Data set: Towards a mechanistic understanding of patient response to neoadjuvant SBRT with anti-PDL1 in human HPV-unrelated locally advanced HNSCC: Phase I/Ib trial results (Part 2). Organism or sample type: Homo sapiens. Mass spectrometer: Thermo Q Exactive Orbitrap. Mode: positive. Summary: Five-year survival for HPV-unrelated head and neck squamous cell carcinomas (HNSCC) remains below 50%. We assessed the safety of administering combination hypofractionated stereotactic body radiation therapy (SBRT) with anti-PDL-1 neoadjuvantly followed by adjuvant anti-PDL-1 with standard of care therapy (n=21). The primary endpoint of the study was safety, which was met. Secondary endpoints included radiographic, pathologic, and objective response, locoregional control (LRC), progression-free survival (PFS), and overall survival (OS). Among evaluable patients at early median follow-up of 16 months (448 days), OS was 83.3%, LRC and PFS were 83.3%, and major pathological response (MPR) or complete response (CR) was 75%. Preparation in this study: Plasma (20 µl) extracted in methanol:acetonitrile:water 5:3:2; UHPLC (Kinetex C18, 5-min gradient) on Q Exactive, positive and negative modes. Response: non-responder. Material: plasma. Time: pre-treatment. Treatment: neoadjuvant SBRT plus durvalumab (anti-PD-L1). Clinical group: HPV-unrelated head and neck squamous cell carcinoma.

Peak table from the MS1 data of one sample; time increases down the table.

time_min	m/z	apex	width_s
0.53	202.012	2.0e4	4
0.53	110.060	1.7e4	2
0.53	193.999	1.6e4	3
0.54	84.064	3.4e5	38
0.54	176.972	1.1e5	34
0.54	253.070	2.8e4	4
0.54	173.117	2.6e4	5
0.54	213.023	2.1e4	11
0.54	129.054	2.0e4	2
0.54	213.185	1.9e4	13
0.54	172.169	1.9e4	3
0.54	367.991	1.9e4	4
0.54	140.068	1.7e4	4
0.54	129.091	1.5e4	2
0.54	127.039	2.4e4	14
0.54	85.028	2.2e4	4
0.54	159.084	2.1e4	2
0.54	127.112	2.0e4	6
0.54	129.054	1.9e4	7
0.55	173.080	1.9e4	3
0.56	200.996	2.9e4	22
0.56	180.950	2.2e5	2
0.56	167.963	2.2e5	2
0.56	182.947	1.9e5	1
0.56	169.960	1.2e5	2
0.56	110.522	1.2e5	2
0.56	171.959	1.1e5	1
0.56	99.014	9.9e4	2
0.56	100.014	5.7e4	4
0.56	102.509	4.4e4	1
0.57	151.950	3.9e5	2
0.57	153.948	2.4e5	2
0.57	162.984	8.7e4	1
0.57	105.963	8.3e4	1
0.57	271.916	3.1e5	2
0.57	89.507	2.8e5	4
0.57	279.910	1.9e5	2
0.57	136.062	1.5e5	2
0.58	184.003	3.4e5	3
0.58	115.957	2.2e5	3
0.58	105.021	1.9e5	2
0.58	312.942	1.3e5	3
0.58	443.879	8.4e4	2
0.58	325.951	3.1e5	2
0.58	256.983	2.9e5	2
0.58	315.941	2.8e5	3
0.58	274.914	2.5e5	3
0.58	231.971	1.9e5	2
0.58	244.946	1.9e5	2
0.58	211.039	1.8e5	3
0.58	361.892	1.6e5	1
0.58	106.037	1.5e5	3
0.58	133.968	1.5e5	2
0.58	302.003	1.4e5	2
0.58	119.988	1.3e5	1
0.58	119.036	1.1e5	3
0.58	377.869	9.9e4	1
0.59	159.017	4.2e5	2
0.59	410.950	4.0e5	3
0.59	254.986	3.9e5	2
0.59	247.948	3.8e5	3
0.59	346.908	3.2e5	3
0.59	198.010	3.0e5	2
0.59	359.895	2.8e5	3
0.59	89.545	2.7e5	3
0.59	263.925	2.2e5	3
0.59	299.963	2.2e5	2
0.59	333.447	2.2e5	3
0.59	86.992	2.1e5	3
0.59	170.041	2.1e5	2
0.59	309.974	1.9e5	2
0.59	249.945	1.8e5	2
0.59	174.991	1.8e5	2
0.59	260.924	1.8e5	2
0.59	168.025	1.8e5	2
0.59	115.028	1.8e5	3
0.59	231.934	1.7e5	2
0.59	284.985	1.7e5	2
0.59	439.932	1.7e5	2
0.59	65.011	1.6e5	3
0.59	182.962	1.5e5	3
0.59	455.909	1.4e5	3
0.59	106.023	1.4e5	3
0.59	263.946	1.4e5	2
0.59	400.922	1.4e5	2
0.59	97.032	1.4e5	2
0.59	489.853	1.3e5	2
0.59	136.001	1.3e5	2
0.59	177.051	1.3e5	2
0.59	286.025	1.3e5	2
0.59	71.530	1.1e5	2
0.59	258.943	1.1e5	3
0.59	92.040	1.0e5	2
0.59	174.995	9.0e4	2
0.59	328.897	3.9e5	3
0.59	229.937	3.5e5	3
0.59	156.014	3.5e5	3
0.59	499.882	3.4e5	3
0.59	218.984	3.4e5	3
0.59	299.971	3.3e5	3
